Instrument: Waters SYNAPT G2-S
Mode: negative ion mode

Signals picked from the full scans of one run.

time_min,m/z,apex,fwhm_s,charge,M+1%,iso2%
4.46,445.204,2.4e2,22,-,-,-
4.46,395.165,2.1e2,6,-,-,-
4.48,241.143,1.4e3,4,-,-,-
4.48,425.140,1.2e3,6,-,-,-
4.48,433.204,7.9e2,9,-,-,-
4.48,373.147,7.7e2,11,-,-,-
4.48,194.045,6.4e2,6,-,-,-
4.48,299.183,5.8e2,6,-,-,-
4.48,381.128,5.3e2,5,-,-,-
4.48,337.125,5.3e2,4,-,-,-
4.48,347.120,4.4e2,4,-,-,-
4.48,429.173,4.1e2,14,-,-,-
4.48,337.037,3.0e2,12,-,-,-
4.48,224.091,2.7e2,5,-,-,-
4.48,415.194,2.5e2,12,-,-,-
4.50,273.169,1.8e3,5,1,16,-
4.50,321.008,1.5e3,15,-,-,-
4.50,237.123,1.4e3,4,-,-,-
4.50,637.133,1.0e3,35,1,36,-
4.50,301.146,5.7e2,5,-,-,-
4.50,413.177,3.2e2,7,-,-,-
4.50,696.174,2.9e2,27,-,-,-
4.50,297.169,2.7e2,52,-,-,-
4.50,295.153,2.7e2,21,-,-,-
4.50,691.178,2.4e2,14,-,-,-
4.51,243.122,2.5e3,5,1,13,-
4.51,212.001,1.3e3,25,-,-,-
4.51,738.266,8.5e2,3,-,-,-
4.51,522.196,6.6e2,11,1,34,-
4.51,548.293,6.4e2,4,-,-,-
4.51,204.981,5.6e2,8,-,-,-
4.51,413.075,4.4e2,5,-,-,-
4.51,374.167,2.9e2,4,-,-,-
4.51,177.001,2.2e2,6,-,-,-
4.53,387.163,3.2e3,5,1,26,-
4.53,575.267,2.4e3,4,-,-,-
4.53,398.109,1.6e3,5,1,18,-
4.53,155.108,1.6e3,5,-,-,-
4.53,368.078,1.5e3,5,1,25,-
4.53,844.420,1.4e3,4,-,-,-
4.53,206.154,6.6e2,4,-,-,-
4.53,489.253,5.0e2,4,-,-,-
4.53,291.089,4.5e2,14,-,-,-
4.53,388.105,4.1e2,5,-,-,-
4.53,717.289,3.8e2,4,-,-,-
4.53,509.189,3.6e2,5,-,-,-
4.53,299.148,3.4e2,9,-,-,-
4.53,259.027,2.8e2,50,-,-,-
4.53,403.191,2.8e2,14,-,-,-
4.53,268.714,2.7e2,4,-,-,-
4.53,535.104,2.7e2,26,-,-,-
4.53,449.195,2.5e2,8,-,-,-
4.53,333.188,2.4e2,25,-,-,-
4.55,198.113,2.9e3,5,-,-,-
4.55,403.157,1.4e3,5,1,32,-
4.55,380.172,1.1e3,15,-,-,-
4.55,551.266,9.4e2,4,-,-,-
4.55,433.110,8.4e2,8,-,-,-
4.55,285.039,3.5e2,8,-,-,-
4.55,421.158,2.8e2,15,-,-,-
4.55,188.009,2.8e2,28,-,-,-
4.55,378.151,2.5e2,10,-,-,-
4.56,383.169,3.8e3,6,1,27,-
4.56,171.102,2.3e3,5,-,-,-
4.56,431.189,2.3e3,5,1,22,-
4.56,455.272,1.8e3,5,-,-,-
4.56,267.123,7.7e2,6,-,-,-
4.56,345.152,6.6e2,12,-,-,-
4.56,373.183,5.9e2,4,-,-,-
4.56,153.092,5.0e2,4,-,-,-
4.56,317.194,3.2e2,14,-,-,-
4.56,417.210,3.0e2,11,-,-,-
4.56,764.208,2.9e2,4,-,-,-
4.56,189.002,2.6e2,14,-,-,-
4.58,142.123,3.1e3,5,-,-,-
4.58,473.068,2.7e3,6,1,22,-
4.58,457.184,1.2e3,4,-,-,-
4.58,319.138,8.9e2,6,-,-,-
4.58,297.037,8.6e2,8,-,-,-
4.58,231.123,7.5e2,11,-,-,-
4.58,286.037,6.7e2,7,-,-,-
4.58,349.162,4.8e2,19,-,-,-
4.58,244.070,3.0e2,5,-,-,-
4.58,417.111,2.9e2,11,-,-,-
4.58,265.119,2.7e2,9,-,-,-
4.58,426.143,2.4e2,12,-,-,-
4.61,505.093,3.4e3,6,1,20,-
4.61,435.218,3.3e3,6,1,24,-
4.61,254.100,2.6e3,6,-,-,-
4.61,329.064,1.6e3,5,1,24,-
4.61,316.070,1.2e3,6,-,-,-
4.61,297.040,6.6e2,9,-,-,-
4.61,695.170,5.4e2,35,-,-,-
4.61,295.128,4.7e2,5,-,-,-
4.61,461.141,4.3e2,5,-,-,-
4.61,242.138,4.1e2,7,-,-,-
4.61,299.019,3.4e2,6,-,-,-
4.61,265.106,3.0e2,17,-,-,-
4.61,427.155,2.5e2,19,-,-,-
4.63,395.161,3.2e3,5,1,21,-
4.63,254.139,2.7e3,6,1,16,-
4.63,387.201,1.0e3,8,-,-,-
4.63,346.130,8.1e2,10,-,-,-
4.63,393.156,4.0e2,21,-,-,-
4.63,379.140,4.0e2,9,-,-,-
4.64,433.203,2.3e3,6,1,26,-
4.64,285.169,1.2e3,5,-,-,-
4.64,345.226,4.3e2,4,-,-,-
4.64,203.081,3.6e2,8,-,-,-
4.64,595.195,3.2e2,3,-,-,-
4.66,419.094,2.3e3,5,1,18,-
4.66,351.014,1.3e3,24,1,18,12
4.66,185.117,6.1e2,5,-,-,-
4.66,391.194,3.2e2,6,-,-,-
4.68,563.170,3.7e3,5,1,26,-
4.68,219.138,2.0e3,5,-,-,-
4.68,331.113,1.3e3,4,-,-,-
4.68,165.092,5.3e2,5,-,-,-
4.68,207.065,3.8e2,7,-,-,-
4.68,349.184,3.3e2,5,-,-,-
4.68,445.202,2.8e2,8,-,-,-
4.68,696.169,2.5e2,29,-,-,-
4.70,243.101,2.0e3,5,-,-,-
4.70,247.057,1.8e3,5,-,-,-
4.70,282.132,1.3e3,5,-,-,-
4.70,199.097,1.3e3,6,1,12,-
4.70,329.098,1.1e3,5,-,-,-
4.70,201.113,8.5e2,7,-,-,-
4.70,217.123,6.9e2,5,-,-,-
4.70,137.097,6.3e2,6,-,-,-
4.70,228.079,5.0e2,4,-,-,-
4.70,245.139,4.4e2,7,-,-,-
4.70,244.154,3.1e2,7,-,-,-
4.70,135.045,3.0e2,3,-,-,-
4.70,391.065,2.4e2,5,-,-,-
4.70,399.162,2.3e2,40,-,-,-
4.70,463.179,2.2e2,12,-,-,-
4.71,514.229,2.4e3,8,1,24,-
4.71,184.097,1.2e3,4,-,-,-
4.71,234.973,6.7e2,30,-,-,-
4.71,380.170,5.3e2,12,1,41,-
4.71,271.059,5.1e2,20,-,-,-
4.71,525.265,4.5e2,4,-,-,-
4.71,179.107,3.1e2,7,-,-,-
4.71,513.228,3.0e2,8,-,-,-
4.73,383.168,1.7e3,6,-,-,-
4.73,389.141,1.3e3,8,1,23,-
4.73,238.107,9.7e2,5,-,-,-
4.73,375.162,5.6e2,6,-,-,-
4.73,526.030,4.5e2,8,-,-,-
4.73,508.217,3.8e2,20,-,-,-
4.73,497.071,2.8e2,3,-,-,-
4.73,146.961,2.5e2,7,-,-,-
4.73,169.123,2.3e2,9,-,-,-
4.73,237.076,2.2e2,6,-,-,-
4.75,363.163,1.6e3,6,-,-,-
4.75,279.133,5.9e2,5,-,-,-
4.75,529.064,5.9e2,11,-,-,-
4.75,256.153,4.4e2,6,-,-,-
4.75,213.113,4.3e2,6,-,-,-
4.75,313.163,3.0e2,23,-,-,-
4.75,251.127,2.7e2,11,-,-,-
4.75,253.050,2.2e2,5,-,-,-
4.76,198.113,2.3e3,6,-,-,-
4.76,265.142,1.2e3,6,-,-,-
4.76,405.172,9.0e2,6,-,-,-
4.76,281.138,2.9e2,23,-,-,-
4.76,363.071,2.2e2,17,-,-,-
4.79,377.194,2.6e3,6,-,-,-
4.79,385.183,2.0e3,9,1,20,-
4.79,361.184,1.4e3,6,1,22,-
4.79,447.125,1.4e3,6,-,-,-
4.79,343.084,8.1e2,5,-,-,-
4.79,475.083,7.9e2,12,1,19,-
4.79,337.120,7.3e2,5,-,-,-
4.79,791.419,4.4e2,6,2,63,-
4.79,253.144,4.1e2,12,-,-,-
4.79,333.130,3.1e2,6,-,-,-
4.79,200.127,3.0e2,6,-,-,-
4.79,227.127,2.2e2,13,-,-,-
4.79,145.930,2.1e2,6,-,-,-
4.81,347.168,3.4e3,5,1,18,-
4.81,365.015,2.1e3,43,-,-,-
4.81,359.114,1.6e3,4,-,-,-
4.81,188.986,7.5e2,38,-,-,-
4.81,316.120,5.5e2,6,-,-,-
4.81,421.149,4.6e2,6,-,-,-
4.81,203.143,2.9e2,5,-,-,-
4.81,558.131,2.4e2,15,-,-,-
4.83,186.113,3.4e3,5,1,14,-
4.83,267.159,7.0e2,4,-,-,-
4.83,473.139,6.8e2,5,-,-,-
4.83,431.227,3.0e2,10,-,-,-
4.83,315.178,2.7e2,14,-,-,-
4.83,648.291,2.7e2,6,-,-,-
4.84,321.153,1.1e3,9,-,-,-
4.84,284.149,9.2e2,5,-,-,-
4.84,347.205,7.8e2,5,-,-,-
4.84,236.092,4.9e2,15,-,-,-
4.84,254.138,3.8e2,8,-,-,-
4.84,301.145,3.8e2,5,-,-,-
4.84,254.099,3.5e2,4,-,-,-
4.84,409.146,3.0e2,6,-,-,-
4.84,268.062,2.9e2,8,-,-,-
4.84,516.085,2.8e2,13,-,-,-
4.84,431.219,2.4e2,8,-,-,-
4.86,210.076,9.5e2,5,-,-,-
4.86,242.139,8.3e2,5,-,-,-
4.86,179.055,6.1e2,6,-,-,-
4.86,285.168,5.8e2,6,-,-,-
4.86,525.120,3.3e2,10,-,-,-
4.86,196.097,3.2e2,5,-,-,-
4.86,461.100,2.9e2,7,-,-,-
4.86,471.162,2.7e2,6,-,-,-
4.86,501.188,2.7e2,6,-,-,-
4.86,625.289,2.5e2,7,-,-,-
4.88,425.177,2.4e3,5,1,26,12
4.88,457.137,2.0e3,5,-,-,-
4.88,785.325,1.4e3,4,-,-,-
4.88,395.165,1.3e3,6,-,-,-
4.88,439.156,1.2e3,5,-,-,-
4.88,411.162,9.4e2,5,-,-,-
4.88,409.159,8.3e2,5,1,25,-
4.88,257.174,7.4e2,5,-,-,-
4.88,391.193,7.1e2,6,-,-,-
4.88,119.035,6.8e2,5,-,-,-
4.88,113.024,6.2e2,7,-,-,-
4.88,509.155,5.9e2,5,-,-,-
4.88,323.158,5.6e2,4,-,-,-
4.88,829.370,5.3e2,4,-,-,-
4.88,474.121,5.0e2,4,-,-,-
4.88,493.135,4.7e2,6,-,-,-
4.88,503.143,4.6e2,4,-,-,-
4.88,473.103,4.5e2,7,-,-,-
4.88,101.024,4.3e2,5,-,-,-
4.88,513.228,4.0e2,6,-,-,-
4.88,363.164,3.7e2,6,-,-,-
4.88,401.034,3.6e2,17,-,-,-
4.88,472.097,3.4e2,5,-,-,-
4.88,463.153,3.0e2,6,-,-,-
4.88,187.097,2.7e2,4,-,-,-
4.88,161.045,2.6e2,5,-,-,-
4.88,207.101,2.4e2,5,-,-,-
4.88,383.013,2.3e2,14,-,-,-
4.88,479.115,2.1e2,7,-,-,-
4.88,404.170,2.1e2,8,-,-,-
4.90,204.980,9.5e2,36,-,-,-
4.90,331.114,3.9e2,4,-,-,-
4.91,219.138,4.8e2,5,-,-,-
4.91,366.019,3.4e2,14,-,-,-
4.91,372.145,2.9e2,9,-,-,-
4.91,493.160,2.5e2,8,-,-,-
4.93,256.154,1.2e3,6,-,-,-
4.93,273.169,1.2e3,6,-,-,-
4.93,429.207,8.0e2,11,1,39,-
4.93,389.120,7.0e2,5,-,-,-
4.93,183.103,2.3e2,8,-,-,-
4.93,199.133,2.1e2,7,-,-,-
4.95,361.146,3.7e3,5,1,18,-
4.95,243.122,2.3e3,6,1,14,-
4.95,444.183,1.2e3,5,-,-,-
4.95,204.066,1.0e3,8,-,-,-
4.95,288.125,9.6e2,5,-,-,-
4.95,265.104,6.4e2,5,-,-,-
4.95,857.164,5.7e2,7,-,-,-
4.95,299.053,4.0e2,4,-,-,-
4.95,160.076,3.0e2,5,-,-,-
4.95,447.218,2.7e2,6,-,-,-
4.95,357.095,2.4e2,5,-,-,-
4.95,229.144,2.3e2,8,-,-,-
4.95,587.224,2.2e2,5,-,-,-
4.98,221.078,3.4e3,5,-,-,-
4.98,199.096,2.5e3,6,1,16,-
4.98,391.099,1.2e3,6,-,-,-
4.98,386.996,8.0e2,31,-,-,-
4.98,283.048,6.9e2,6,-,-,-
4.98,417.208,5.4e2,8,-,-,-
4.98,135.081,4.9e2,5,-,-,-
4.98,137.096,4.9e2,7,-,-,-
4.98,459.088,4.3e2,10,-,-,-
4.98,385.147,4.3e2,7,1,32,-
4.98,369.153,3.7e2,6,-,-,-
4.98,363.195,3.2e2,7,-,-,-
4.98,253.016,2.8e2,25,-,-,-
4.98,123.044,2.4e2,7,-,-,-
4.98,647.230,2.4e2,5,-,-,-
4.98,479.186,2.3e2,6,-,-,-
4.99,268.153,3.2e3,5,1,17,-
4.99,385.182,1.8e3,7,1,26,-
4.99,223.059,1.7e3,6,-,-,-
4.99,515.078,1.0e3,18,-,-,-
4.99,663.256,5.5e2,7,-,-,-
4.99,291.089,4.8e2,22,-,-,-
4.99,246.075,4.0e2,5,-,-,-
4.99,664.260,3.8e2,5,-,-,-
4.99,453.070,2.9e2,5,-,-,-
4.99,759.241,2.7e2,11,-,-,-
4.99,367.008,2.6e2,21,-,-,-
4.99,479.150,2.4e2,13,-,-,-
5.01,215.106,2.7e3,5,-,-,-
5.01,327.082,1.4e3,4,-,-,-
5.01,381.223,5.3e2,4,-,-,-
5.01,425.138,4.1e2,8,-,-,-
5.01,455.184,3.4e2,8,-,-,-
5.01,333.151,2.5e2,4,-,-,-
5.01,311.146,2.2e2,19,-,-,-
5.01,368.113,2.2e2,10,-,-,-
5.03,409.142,1.6e3,5,1,30,-
5.03,227.106,1.2e3,5,-,-,-
5.03,245.116,1.2e3,4,-,-,-
5.03,251.126,3.7e2,6,-,-,-
5.03,435.218,3.3e2,11,-,-,-
5.03,248.988,2.6e2,20,-,-,-
5.03,307.068,2.5e2,5,-,-,-
5.04,284.147,3.3e3,5,1,12,-
5.04,483.095,9.8e2,5,1,23,-
5.04,286.162,7.0e2,6,-,-,-
5.04,359.167,4.7e2,6,-,-,-
5.04,269.137,4.7e2,12,-,-,-
5.04,285.130,4.4e2,7,-,-,-
5.04,505.077,3.4e2,6,-,-,-
5.04,315.179,2.4e2,18,-,-,-
5.04,516.077,2.3e2,9,-,-,-
5.06,256.153,2.8e3,5,1,13,-
5.06,353.030,1.3e3,21,-,-,-
5.06,350.997,6.6e2,15,-,-,-
5.06,457.071,6.3e2,6,1,27,-
5.06,197.081,6.2e2,6,-,-,-
5.06,347.182,5.2e2,6,-,-,-
5.06,393.153,5.0e2,13,-,-,-
5.06,219.062,4.9e2,5,-,-,-
5.08,323.133,1.8e3,5,1,26,-
5.08,373.091,7.0e2,4,-,-,-
5.08,483.101,6.0e2,8,1,38,-
5.08,387.106,4.5e2,6,-,-,-
5.08,527.044,3.8e2,5,-,-,-
5.08,407.187,3.7e2,7,-,-,-
5.08,345.113,3.2e2,4,-,-,-
5.08,431.222,3.2e2,11,-,-,-
5.08,295.127,2.9e2,18,-,-,-
5.08,403.155,2.4e2,18,-,-,-
5.08,547.015,2.3e2,10,-,-,-
5.10,320.150,1.2e3,5,-,-,-
5.10,347.204,1.0e3,6,-,-,-
5.10,288.179,1.0e3,5,-,-,-
5.10,402.990,9.4e2,38,-,-,-
5.10,427.191,7.6e2,6,1,23,-
5.10,607.121,7.5e2,31,-,-,-
5.10,474.078,4.8e2,6,-,-,-
5.10,525.261,4.3e2,4,-,-,-
5.10,547.008,3.8e2,31,-,-,-
5.10,345.151,3.8e2,8,-,-,-
5.10,198.112,2.9e2,6,-,-,-
5.10,215.000,2.7e2,33,-,-,-
5.10,447.124,2.4e2,13,-,-,-
5.10,355.023,2.2e2,10,-,-,-
5.10,383.007,2.2e2,31,-,-,-
5.11,553.185,1.1e3,5,-,-,-
5.11,334.125,8.9e2,5,-,-,-
5.11,521.122,7.7e2,8,-,-,-
5.11,629.252,6.4e2,6,-,-,-
5.11,461.066,6.0e2,11,1,27,-
5.11,225.111,4.7e2,5,-,-,-
5.11,857.154,4.5e2,5,-,-,-
5.11,201.112,4.2e2,6,-,-,-
5.11,185.070,4.1e2,5,-,-,-
5.11,206.081,3.5e2,6,-,-,-
5.11,503.148,2.7e2,6,-,-,-
5.11,583.253,2.7e2,8,-,-,-
5.13,787.254,9.0e2,6,1,65,-
5.13,425.175,5.6e2,7,-,-,-
5.13,558.126,3.5e2,18,-,-,-
5.13,203.081,2.5e2,9,-,-,-
5.13,530.062,2.4e2,53,-,-,-
5.16,379.138,3.2e3,8,1,19,14
5.16,289.162,4.7e2,6,-,-,-
5.16,543.036,3.6e2,9,-,-,-
5.16,386.998,3.3e2,12,-,-,-
5.16,279.079,2.9e2,6,-,-,-
5.18,381.009,2.6e3,49,-,-,-
5.18,451.152,1.8e3,7,1,20,-
5.18,199.096,1.7e3,8,1,16,-
5.18,240.122,1.5e3,6,-,-,-
5.18,361.182,1.5e3,5,-,-,-
5.18,193.034,1.1e3,9,-,-,-
5.18,305.061,3.8e2,8,-,-,-
5.18,463.118,3.6e2,6,-,-,-
5.18,157.123,3.4e2,5,-,-,-
5.18,271.151,3.0e2,11,-,-,-
5.19,269.043,3.9e3,33,-,-,-
5.19,448.213,2.0e3,6,-,-,-
5.19,221.078,1.0e3,8,-,-,-
5.19,271.164,5.5e2,5,-,-,-
5.19,295.152,4.7e2,7,-,-,-
5.19,271.113,4.2e2,4,-,-,-
5.19,243.158,3.9e2,6,-,-,-
5.19,513.066,3.5e2,10,-,-,-
5.19,513.119,3.1e2,4,-,-,-
5.19,442.111,2.6e2,5,-,-,-
5.19,343.209,2.3e2,14,-,-,-
